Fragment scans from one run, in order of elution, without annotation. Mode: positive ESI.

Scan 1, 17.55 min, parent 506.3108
1) (120.082,661)
2) (129.066,281)
3) (129.103,107)
4) (166.086,780)
5) (167.090,108)
6) (171.112,256)
7) (185.164,999)
8) (186.167,182)
9) (201.124,109)
10) (213.159,633)
11) (229.154,165)
12) (237.124,292)
13) (242.150,256)
14) (249.123,104)
15) (270.181,629)
16) (271.185,110)
17) (294.147,134)
18) (313.223,152)

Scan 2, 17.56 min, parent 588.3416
1) (120.080,610)
2) (157.133,301)
3) (190.128,203)
4) (201.123,237)
5) (215.139,656)
6) (216.141,349)
7) (229.158,246)
8) (233.165,999)
9) (234.172,200)
10) (243.136,200)
11) (244.092,234)
12) (261.159,498)
13) (279.167,255)
14) (357.174,289)
15) (358.168,273)
16) (387.139,225)
17) (390.203,258)
18) (457.255,243)

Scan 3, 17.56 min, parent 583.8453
1) (118.086,382)
2) (132.102,238)
3) (183.075,224)
4) (189.125,999)
5) (200.103,678)
6) (215.138,772)
7) (216.139,220)
8) (246.144,234)
9) (247.111,397)
10) (279.135,231)
11) (299.170,274)
12) (325.148,231)
13) (412.249,227)
14) (413.215,458)
15) (425.749,238)
16) (524.285,317)
17) (526.296,411)
18) (527.300,260)

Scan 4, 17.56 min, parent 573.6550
1) (120.065,173)
2) (120.081,184)
3) (129.101,138)
4) (169.097,121)
5) (173.091,128)
6) (201.123,999)
7) (215.140,198)
8) (217.117,189)
9) (229.117,222)
10) (229.153,170)
11) (235.107,108)
12) (243.133,226)
13) (245.131,154)
14) (342.204,128)
15) (344.180,222)
16) (358.201,138)
17) (426.240,105)
18) (443.245,124)

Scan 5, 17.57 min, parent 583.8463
1) (116.072,245)
2) (118.085,281)
3) (182.082,330)
4) (189.123,840)
5) (200.102,710)
6) (215.139,739)
7) (229.154,286)
8) (247.113,242)
9) (299.172,245)
10) (317.183,466)
11) (385.221,247)
12) (398.238,265)
13) (413.214,479)
14) (453.247,338)
15) (498.300,247)
16) (525.290,265)
17) (526.298,999)
18) (527.299,341)

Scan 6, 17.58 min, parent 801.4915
1) (187.108,194)
2) (229.153,188)
3) (243.136,230)
4) (263.139,194)
5) (270.146,338)
6) (341.217,166)
7) (369.212,307)
8) (385.210,188)
9) (500.308,999)
10) (501.310,609)
11) (553.298,363)
12) (571.305,793)
13) (587.344,400)
14) (588.349,178)
15) (652.372,261)
16) (653.364,172)
17) (670.376,590)
18) (671.375,289)

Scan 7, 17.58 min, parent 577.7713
1) (102.057,248)
2) (120.067,999)
3) (157.132,677)
4) (185.129,657)
5) (187.070,268)
6) (191.104,409)
7) (201.121,433)
8) (202.082,228)
9) (215.140,429)
10) (227.106,248)
11) (229.119,303)
12) (229.156,326)
13) (245.131,295)
14) (263.136,299)
15) (300.153,315)
16) (301.150,252)
17) (322.142,228)
18) (358.211,248)

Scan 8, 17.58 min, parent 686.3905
1) (120.081,270)
2) (166.086,211)
3) (197.129,203)
4) (199.176,203)
5) (200.139,548)
6) (227.175,306)
7) (228.133,581)
8) (229.154,999)
9) (230.155,261)
10) (231.170,328)
11) (243.135,239)
12) (244.095,398)
13) (327.130,751)
14) (328.131,298)
15) (342.223,200)
16) (345.142,568)
17) (346.141,223)
18) (440.216,417)

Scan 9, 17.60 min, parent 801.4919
1) (187.106,149)
2) (252.135,202)
3) (270.145,135)
4) (302.174,135)
5) (369.212,418)
6) (385.216,281)
7) (456.245,300)
8) (500.308,999)
9) (501.311,339)
10) (553.300,199)
11) (557.286,127)
12) (571.310,389)
13) (572.310,175)
14) (587.339,346)
15) (588.349,159)
16) (652.363,305)
17) (670.378,543)
18) (671.378,329)

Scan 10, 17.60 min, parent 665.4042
1) (120.081,430)
2) (129.103,190)
3) (136.074,480)
4) (185.165,370)
5) (201.124,230)
6) (213.160,605)
7) (239.102,178)
8) (253.118,891)
9) (263.142,185)
10) (277.155,290)
11) (282.182,999)
12) (283.183,238)
13) (300.191,720)
14) (301.193,276)
15) (364.185,310)
16) (367.272,247)
17) (395.265,396)
18) (413.276,230)

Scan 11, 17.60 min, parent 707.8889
1) (185.092,125)
2) (187.144,143)
3) (189.121,234)
4) (215.139,176)
5) (216.145,148)
6) (231.169,322)
7) (247.144,109)
8) (263.137,200)
9) (270.178,112)
10) (317.187,114)
11) (415.257,999)
12) (416.256,117)
13) (430.155,125)
14) (431.170,132)
15) (470.297,109)
16) (526.296,176)
17) (562.332,239)
18) (593.284,117)

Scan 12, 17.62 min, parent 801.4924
1) (116.071,148)
2) (120.079,145)
3) (187.107,185)
4) (229.157,127)
5) (270.146,338)
6) (369.213,314)
7) (385.207,198)
8) (456.243,137)
9) (500.307,999)
10) (501.308,262)
11) (553.299,380)
12) (554.301,164)
13) (571.310,484)
14) (587.337,166)
15) (588.349,145)
16) (652.367,201)
17) (670.375,278)
18) (671.381,330)

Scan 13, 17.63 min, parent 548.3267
1) (118.085,440)
2) (132.104,347)
3) (189.124,999)
4) (200.104,303)
5) (212.103,224)
6) (229.153,417)
7) (242.151,262)
8) (263.138,265)
9) (297.154,242)
10) (299.172,315)
11) (300.154,256)
12) (317.183,282)
13) (325.150,405)
14) (390.220,306)
15) (438.232,341)
16) (453.240,379)
17) (455.261,527)
18) (546.304,326)

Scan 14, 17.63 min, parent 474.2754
1) (120.080,141)
2) (130.088,188)
3) (136.076,480)
4) (147.113,382)
5) (200.137,300)
6) (215.139,999)
7) (216.141,142)
8) (228.133,173)
9) (229.156,229)
10) (243.133,354)
11) (245.185,161)
12) (250.159,137)
13) (251.104,145)
14) (253.165,164)
15) (278.154,569)
16) (279.096,156)
17) (292.198,133)
18) (391.237,190)

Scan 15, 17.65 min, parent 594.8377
1) (118.086,167)
2) (172.107,131)
3) (183.077,174)
4) (187.145,216)
5) (189.122,482)
6) (190.128,135)
7) (200.103,999)
8) (201.110,154)
9) (215.137,306)
10) (229.154,120)
11) (257.126,114)
12) (263.138,206)
13) (317.179,193)
14) (387.131,139)
15) (413.216,225)
16) (498.299,116)
17) (526.302,201)
18) (527.302,171)

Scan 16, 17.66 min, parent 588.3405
1) (120.080,230)
2) (136.075,154)
3) (189.122,182)
4) (215.139,999)
5) (216.141,210)
6) (219.148,509)
7) (229.158,232)
8) (247.143,686)
9) (258.145,212)
10) (342.130,150)
11) (352.133,313)
12) (357.175,216)
13) (361.185,228)
14) (371.228,272)
15) (387.133,589)
16) (413.212,170)
17) (456.249,159)
18) (474.269,180)

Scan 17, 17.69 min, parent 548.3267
1) (118.086,633)
2) (189.123,999)
3) (200.101,294)
4) (201.122,347)
5) (212.103,328)
6) (229.118,815)
7) (229.153,371)
8) (306.143,757)
9) (317.181,341)
10) (323.170,352)
11) (325.151,311)
12) (342.180,336)
13) (369.175,539)
14) (386.201,330)
15) (390.225,303)
16) (453.241,476)
17) (455.259,592)
18) (546.302,454)

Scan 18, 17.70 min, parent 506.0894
1) (120.081,160)
2) (129.104,98)
3) (185.094,121)
4) (186.117,100)
5) (187.143,694)
6) (201.122,249)
7) (215.140,195)
8) (227.101,127)
9) (229.118,198)
10) (229.155,255)
11) (243.133,179)
12) (252.137,91)
13) (258.148,92)
14) (263.139,132)
15) (265.115,999)
16) (266.121,201)
17) (268.129,98)
18) (281.111,144)

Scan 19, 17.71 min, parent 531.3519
1) (129.102,87)
2) (132.102,157)
3) (157.100,172)
4) (166.088,86)
5) (171.115,131)
6) (187.143,999)
7) (188.147,113)
8) (197.130,194)
9) (199.180,98)
10) (201.124,99)
11) (215.138,394)
12) (216.140,109)
13) (229.118,108)
14) (229.154,98)
15) (240.136,83)
16) (243.134,180)
17) (270.142,122)
18) (328.184,89)

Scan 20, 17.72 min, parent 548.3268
1) (120.082,178)
2) (189.123,243)
3) (201.123,739)
4) (215.137,206)
5) (229.117,835)
6) (229.154,234)
7) (299.174,254)
8) (306.144,999)
9) (307.146,226)
10) (317.184,302)
11) (323.172,458)
12) (325.149,276)
13) (325.185,248)
14) (369.178,390)
15) (386.202,583)
16) (387.202,178)
17) (534.255,171)
18) (546.304,228)

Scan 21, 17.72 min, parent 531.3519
1) (120.081,161)
2) (129.105,91)
3) (157.098,158)
4) (171.112,218)
5) (185.092,119)
6) (187.143,999)
7) (188.149,129)
8) (199.108,99)
9) (201.125,94)
10) (215.139,391)
11) (217.082,161)
12) (229.117,109)
13) (243.135,189)
14) (263.138,114)
15) (276.043,113)
16) (300.160,93)
17) (302.170,117)
18) (318.175,134)

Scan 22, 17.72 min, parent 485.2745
1) (110.071,35)
2) (120.081,233)
3) (129.065,80)
4) (129.101,36)
5) (132.102,819)
6) (141.067,34)
7) (166.085,35)
8) (197.129,999)
9) (198.129,103)
10) (201.123,69)
11) (212.102,34)
12) (225.122,81)
13) (229.120,34)
14) (242.146,43)
15) (243.134,764)
16) (244.138,90)
17) (313.153,35)
18) (338.096,91)

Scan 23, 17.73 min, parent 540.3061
1) (102.053,86)
2) (120.082,214)
3) (132.101,83)
4) (155.081,86)
5) (166.084,216)
6) (173.128,999)
7) (174.131,201)
8) (197.130,82)
9) (201.123,616)
10) (215.139,264)
11) (229.156,196)
12) (243.134,180)
13) (270.148,91)
14) (277.119,124)
15) (279.132,80)
16) (299.100,87)
17) (316.187,238)
18) (354.165,73)

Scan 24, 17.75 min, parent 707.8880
1) (120.081,174)
2) (166.087,274)
3) (187.143,492)
4) (197.125,182)
5) (215.139,397)
6) (229.151,138)
7) (243.134,184)
8) (263.140,389)
9) (295.130,156)
10) (298.103,323)
11) (302.171,369)
12) (303.173,154)
13) (415.255,374)
14) (445.172,179)
15) (463.182,999)
16) (464.183,292)
17) (465.265,200)
18) (528.303,128)

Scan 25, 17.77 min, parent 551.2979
1) (113.072,96)
2) (115.086,155)
3) (120.080,174)
4) (129.104,100)
5) (136.076,68)
6) (166.086,215)
7) (197.126,68)
8) (201.123,999)
9) (202.126,124)
10) (228.174,82)
11) (229.118,448)
12) (289.120,136)
13) (297.154,71)
14) (306.145,484)
15) (307.147,125)
16) (323.179,64)
17) (369.175,80)
18) (386.200,70)

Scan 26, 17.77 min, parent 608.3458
1) (120.081,93)
2) (132.101,83)
3) (166.087,164)
4) (187.144,738)
5) (188.149,81)
6) (201.123,225)
7) (215.140,999)
8) (216.141,114)
9) (229.119,799)
10) (230.122,130)
11) (263.139,166)
12) (277.120,313)
13) (278.122,101)
14) (295.127,171)
15) (314.206,240)
16) (315.209,97)
17) (394.195,117)
18) (443.242,91)

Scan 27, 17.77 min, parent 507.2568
1) (120.081,487)
2) (129.100,173)
3) (132.102,92)
4) (136.073,103)
5) (152.030,150)
6) (159.095,146)
7) (173.090,100)
8) (187.144,155)
9) (199.178,113)
10) (200.144,103)
11) (201.125,91)
12) (215.140,155)
13) (229.154,135)
14) (243.132,117)
15) (249.120,111)
16) (265.115,999)
17) (266.119,151)
18) (283.176,90)

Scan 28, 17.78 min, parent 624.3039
1) (120.081,334)
2) (166.087,264)
3) (173.128,466)
4) (201.123,999)
5) (215.138,199)
6) (229.117,250)
7) (231.098,529)
8) (241.081,304)
9) (243.136,199)
10) (259.093,533)
11) (279.171,275)
12) (300.119,275)
13) (310.100,380)
14) (328.114,859)
15) (330.162,178)
16) (346.122,533)
17) (395.192,245)
18) (441.199,183)

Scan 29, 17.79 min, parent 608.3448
1) (101.072,69)
2) (120.081,100)
3) (166.086,140)
4) (187.144,718)
5) (188.148,82)
6) (197.130,78)
7) (201.123,333)
8) (215.139,999)
9) (216.141,162)
10) (229.118,597)
11) (229.154,104)
12) (230.123,110)
13) (263.140,79)
14) (277.118,254)
15) (278.119,61)
16) (295.128,126)
17) (314.207,248)
18) (394.200,105)

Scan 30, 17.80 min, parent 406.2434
1) (102.055,174)
2) (118.086,166)
3) (127.087,664)
4) (132.102,999)
5) (136.077,212)
6) (155.081,632)
7) (169.132,166)
8) (195.111,174)
9) (197.130,324)
10) (212.135,196)
11) (217.083,218)
12) (252.135,425)
13) (266.188,259)
14) (274.103,218)
15) (294.182,278)
16) (321.157,204)
17) (323.207,321)
18) (336.120,171)

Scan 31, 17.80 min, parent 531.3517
1) (120.081,509)
2) (132.101,434)
3) (157.099,155)
4) (159.090,171)
5) (166.086,147)
6) (173.127,316)
7) (185.093,190)
8) (187.144,999)
9) (188.147,182)
10) (215.138,994)
11) (217.081,238)
12) (227.175,206)
13) (229.155,233)
14) (243.133,445)
15) (276.041,174)
16) (300.161,209)
17) (313.152,289)
18) (362.204,153)

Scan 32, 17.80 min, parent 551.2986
1) (101.073,180)
2) (115.086,133)
3) (120.080,581)
4) (129.101,191)
5) (132.102,151)
6) (136.077,129)
7) (159.086,142)
8) (166.085,213)
9) (183.115,122)
10) (197.125,186)
11) (201.123,999)
12) (202.127,189)
13) (228.133,115)
14) (229.121,273)
15) (235.107,162)
16) (263.137,127)
17) (297.156,249)
18) (306.145,295)

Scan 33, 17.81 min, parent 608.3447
1) (120.081,103)
2) (166.086,126)
3) (187.145,830)
4) (188.149,86)
5) (201.124,311)
6) (202.127,99)
7) (215.139,999)
8) (216.141,84)
9) (229.118,741)
10) (230.119,95)
11) (243.133,84)
12) (263.140,107)
13) (264.142,106)
14) (277.119,325)
15) (295.130,84)
16) (314.208,263)
17) (394.199,134)
18) (443.250,118)

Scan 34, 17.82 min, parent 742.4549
1) (120.083,232)
2) (166.086,200)
3) (183.149,287)
4) (187.108,222)
5) (211.145,677)
6) (213.160,342)
7) (229.154,264)
8) (282.218,274)
9) (310.213,999)
10) (311.214,274)
11) (312.158,622)
12) (423.298,303)
13) (425.238,841)
14) (426.244,206)
15) (524.307,860)
16) (525.317,326)
17) (528.337,893)
18) (529.339,342)

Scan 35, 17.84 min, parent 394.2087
1) (115.049,47)
2) (120.081,545)
3) (129.103,85)
4) (130.064,58)
5) (132.105,44)
6) (133.060,49)
7) (138.089,46)
8) (141.101,253)
9) (156.102,367)
10) (157.106,46)
11) (166.086,134)
12) (183.113,150)
13) (185.166,68)
14) (201.123,999)
15) (202.126,52)
16) (213.158,97)
17) (235.112,51)
18) (243.133,99)

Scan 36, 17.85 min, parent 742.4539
1) (136.075,203)
2) (183.146,234)
3) (187.111,214)
4) (211.144,517)
5) (215.139,276)
6) (228.174,231)
7) (229.154,251)
8) (282.216,224)
9) (310.213,999)
10) (312.154,262)
11) (397.247,289)
12) (423.296,407)
13) (425.239,641)
14) (496.310,200)
15) (524.307,682)
16) (525.310,279)
17) (528.339,913)
18) (529.350,224)

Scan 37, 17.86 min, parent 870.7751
1) (136.076,195)
2) (182.079,195)
3) (226.117,447)
4) (245.183,111)
5) (274.089,108)
6) (310.128,135)
7) (355.162,145)
8) (374.204,121)
9) (407.193,999)
10) (408.197,225)
11) (420.213,108)
12) (495.261,165)
13) (510.748,192)
14) (587.327,108)
15) (614.294,141)
16) (615.284,175)
17) (649.260,114)
18) (829.688,118)

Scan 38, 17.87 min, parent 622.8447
1) (132.101,680)
2) (191.105,186)
3) (201.120,265)
4) (215.139,302)
5) (229.114,186)
6) (229.152,170)
7) (231.095,233)
8) (233.149,999)
9) (258.108,290)
10) (263.141,224)
11) (279.166,158)
12) (346.122,145)
13) (358.159,369)
14) (362.195,233)
15) (371.197,170)
16) (413.197,154)
17) (441.197,199)
18) (459.212,176)

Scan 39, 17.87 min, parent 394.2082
1) (110.072,88)
2) (120.081,999)
3) (121.083,79)
4) (133.058,81)
5) (141.102,131)
6) (156.101,279)
7) (166.085,148)
8) (181.059,150)
9) (183.114,125)
10) (184.098,119)
11) (185.163,135)
12) (189.107,90)
13) (190.084,135)
14) (200.070,119)
15) (201.123,920)
16) (202.127,160)
17) (229.123,98)
18) (235.106,202)

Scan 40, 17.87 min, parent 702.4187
1) (187.143,93)
2) (197.128,97)
3) (200.139,677)
4) (215.139,310)
5) (228.135,999)
6) (229.136,155)
7) (231.098,130)
8) (243.134,177)
9) (326.170,88)
10) (341.218,404)
11) (342.218,208)
12) (344.182,101)
13) (357.178,101)
14) (362.192,216)
15) (442.267,256)
16) (443.268,100)
17) (475.277,112)
18) (553.298,110)

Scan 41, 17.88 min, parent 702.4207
1) (187.144,111)
2) (200.139,390)
3) (203.101,93)
4) (215.139,170)
5) (228.134,999)
6) (229.137,146)
7) (231.098,190)
8) (243.134,150)
9) (261.142,126)
10) (263.136,88)
11) (326.170,117)
12) (341.219,508)
13) (342.217,101)
14) (344.180,125)
15) (362.190,211)
16) (424.257,113)
17) (425.247,82)
18) (442.263,160)

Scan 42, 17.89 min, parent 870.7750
1) (136.075,448)
2) (182.080,624)
3) (226.120,257)
4) (249.133,118)
5) (279.172,118)
6) (355.163,184)
7) (389.183,176)
8) (394.194,121)
9) (407.192,999)
10) (408.195,228)
11) (409.196,162)
12) (415.243,129)
13) (421.207,151)
14) (511.248,283)
15) (614.290,173)
16) (615.288,121)
17) (666.283,162)
18) (728.382,165)

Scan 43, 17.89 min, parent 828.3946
1) (187.107,193)
2) (215.138,195)
3) (228.135,142)
4) (229.153,188)
5) (258.104,151)
6) (263.137,149)
7) (300.149,103)
8) (341.108,136)
9) (375.185,145)
10) (409.173,204)
11) (426.200,717)
12) (427.197,110)
13) (454.194,999)
14) (455.195,447)
15) (525.229,414)
16) (526.233,259)
17) (640.256,368)
18) (641.259,114)

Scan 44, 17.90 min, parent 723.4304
1) (101.071,307)
2) (118.085,307)
3) (187.144,315)
4) (189.122,792)
5) (212.103,348)
6) (213.105,240)
7) (215.141,357)
8) (229.154,999)
9) (230.159,245)
10) (300.156,344)
11) (316.152,800)
12) (317.182,821)
13) (325.188,270)
14) (377.145,369)
15) (429.233,775)
16) (436.219,249)
17) (453.252,340)
18) (476.215,559)

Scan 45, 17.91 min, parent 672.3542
1) (166.086,154)
2) (183.150,290)
3) (205.097,168)
4) (211.144,687)
5) (212.148,92)
6) (227.099,90)
7) (229.154,87)
8) (240.100,130)
9) (251.121,208)
10) (258.109,349)
11) (267.135,93)
12) (279.116,230)
13) (318.179,142)
14) (337.151,107)
15) (355.162,94)
16) (415.234,999)
17) (416.237,228)
18) (417.243,95)

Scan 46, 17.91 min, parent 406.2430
1) (120.082,494)
2) (127.087,466)
3) (132.102,999)
4) (155.081,658)
5) (166.059,161)
6) (166.086,596)
7) (169.133,165)
8) (173.129,184)
9) (177.107,172)
10) (182.079,208)
11) (197.128,623)
12) (212.138,450)
13) (213.161,215)
14) (217.080,259)
15) (245.188,196)
16) (252.133,423)
17) (255.142,172)
18) (385.189,188)

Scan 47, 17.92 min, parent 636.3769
1) (120.082,98)
2) (132.102,333)
3) (136.075,190)
4) (185.165,584)
5) (186.167,106)
6) (187.107,129)
7) (213.160,999)
8) (214.162,160)
9) (229.155,99)
10) (243.133,141)
11) (265.118,244)
12) (293.113,148)
13) (295.165,360)
14) (339.167,133)
15) (342.204,550)
16) (343.202,151)
17) (406.199,99)
18) (424.205,86)

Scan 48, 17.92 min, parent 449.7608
1) (118.087,188)
2) (120.081,450)
3) (132.102,749)
4) (157.133,262)
5) (171.114,315)
6) (173.130,999)
7) (199.181,212)
8) (201.124,303)
9) (212.140,236)
10) (245.185,219)
11) (255.145,340)
12) (279.170,185)
13) (294.182,219)
14) (363.201,183)
15) (381.212,224)
16) (402.210,294)
17) (410.240,185)
18) (438.231,212)

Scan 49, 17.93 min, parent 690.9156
1) (132.102,222)
2) (187.107,817)
3) (189.123,814)
4) (200.103,313)
5) (215.143,395)
6) (242.149,219)
7) (299.170,240)
8) (317.182,765)
9) (342.202,862)
10) (343.202,349)
11) (350.169,644)
12) (414.229,210)
13) (453.248,276)
14) (488.228,234)
15) (505.268,999)
16) (627.342,304)
17) (641.361,629)
18) (642.361,295)

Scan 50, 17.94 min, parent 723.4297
1) (120.082,178)
2) (187.143,131)
3) (189.124,262)
4) (203.061,210)
5) (212.101,170)
6) (215.137,186)
7) (229.155,999)
8) (283.130,163)
9) (316.149,679)
10) (317.183,273)
11) (325.185,215)
12) (377.137,205)
13) (401.233,147)
14) (429.232,535)
15) (430.241,249)
16) (453.244,205)
17) (476.212,136)
18) (509.820,215)

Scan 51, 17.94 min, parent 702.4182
1) (187.145,594)
2) (188.146,141)
3) (189.124,168)
4) (200.139,480)
5) (215.140,496)
6) (228.134,999)
7) (229.153,150)
8) (231.100,203)
9) (243.133,321)
10) (263.140,232)
11) (286.177,175)
12) (341.221,391)
13) (342.211,139)
14) (362.191,175)
15) (442.270,159)
16) (457.268,132)
17) (471.281,148)
18) (475.267,137)

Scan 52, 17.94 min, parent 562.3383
1) (120.082,945)
2) (155.117,198)
3) (167.082,264)
4) (173.127,359)
5) (185.091,920)
6) (201.123,611)
7) (213.084,227)
8) (217.134,999)
9) (223.108,326)
10) (231.170,275)
11) (245.129,660)
12) (298.177,500)
13) (314.148,469)
14) (332.161,673)
15) (333.164,210)
16) (398.168,227)
17) (415.255,561)
18) (417.249,332)

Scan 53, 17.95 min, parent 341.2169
1) (110.072,567)
2) (116.071,544)
3) (117.075,174)
4) (118.084,135)
5) (120.079,187)
6) (130.065,354)
7) (132.081,164)
8) (132.102,346)
9) (138.064,143)
10) (159.091,856)
11) (170.061,268)
12) (178.133,364)
13) (183.112,403)
14) (184.114,148)
15) (197.129,679)
16) (198.130,159)
17) (223.155,999)
18) (251.150,692)

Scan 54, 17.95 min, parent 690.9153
1) (187.107,999)
2) (187.143,225)
3) (189.123,844)
4) (215.139,296)
5) (229.122,258)
6) (286.179,210)
7) (299.172,234)
8) (317.182,724)
9) (342.202,583)
10) (350.172,423)
11) (453.244,428)
12) (454.255,208)
13) (505.267,590)
14) (506.269,351)
15) (524.281,201)
16) (627.351,258)
17) (632.366,239)
18) (641.363,442)

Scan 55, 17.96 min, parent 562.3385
1) (120.080,999)
2) (167.081,337)
3) (173.129,597)
4) (183.113,262)
5) (185.091,475)
6) (201.124,630)
7) (217.134,948)
8) (223.107,555)
9) (231.172,342)
10) (245.129,982)
11) (251.101,330)
12) (280.165,400)
13) (298.174,640)
14) (314.148,956)
15) (332.160,882)
16) (380.147,340)
17) (415.254,752)
18) (417.252,420)

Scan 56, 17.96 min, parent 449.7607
1) (118.087,250)
2) (120.083,400)
3) (132.103,509)
4) (157.135,127)
5) (171.114,263)
6) (173.130,999)
7) (201.122,271)
8) (212.140,169)
9) (245.188,277)
10) (255.147,261)
11) (263.137,154)
12) (270.123,177)
13) (279.168,152)
14) (284.156,131)
15) (288.137,140)
16) (302.169,259)
17) (402.214,148)
18) (435.337,169)

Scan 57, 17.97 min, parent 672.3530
1) (120.082,230)
2) (136.077,252)
3) (147.076,272)
4) (166.087,281)
5) (183.150,415)
6) (211.145,999)
7) (213.086,198)
8) (227.101,216)
9) (229.151,248)
10) (240.096,198)
11) (251.120,511)
12) (258.107,234)
13) (263.139,192)
14) (267.134,519)
15) (279.116,518)
16) (408.160,352)
17) (415.232,727)
18) (416.233,357)

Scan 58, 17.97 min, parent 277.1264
1) (103.053,220)
2) (107.049,46)
3) (112.074,48)
4) (116.054,50)
5) (120.081,999)
6) (121.084,130)
7) (127.057,42)
8) (130.066,52)
9) (157.079,48)
10) (158.097,48)
11) (166.085,96)
12) (167.101,50)
13) (172.079,54)
14) (176.074,50)
15) (186.090,46)
16) (235.179,44)
17) (250.016,54)
18) (267.149,54)

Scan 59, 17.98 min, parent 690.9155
1) (118.085,273)
2) (120.081,316)
3) (187.109,798)
4) (189.123,816)
5) (215.139,402)
6) (286.179,392)
7) (299.173,381)
8) (313.189,309)
9) (317.182,794)
10) (342.202,801)
11) (343.209,284)
12) (350.168,298)
13) (414.236,528)
14) (453.246,489)
15) (505.267,880)
16) (627.349,349)
17) (641.359,999)
18) (642.366,402)

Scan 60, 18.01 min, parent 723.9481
1) (116.072,128)
2) (187.107,131)
3) (189.122,155)
4) (199.177,115)
5) (205.097,164)
6) (216.141,137)
7) (229.155,999)
8) (230.156,194)
9) (231.111,118)
10) (280.137,115)
11) (283.133,173)
12) (316.151,635)
13) (400.201,134)
14) (401.236,355)
15) (429.232,392)
16) (509.819,128)
17) (510.317,194)
18) (587.317,137)

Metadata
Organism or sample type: Homo sapiens
Mass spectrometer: maXis
Method: maXis instrument, HPLC
Clinical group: cystic fibrosis
Material: sputum
Title: CF sputum HPLC CF v non-CF maxis
Tags: Cystic Fibrosis
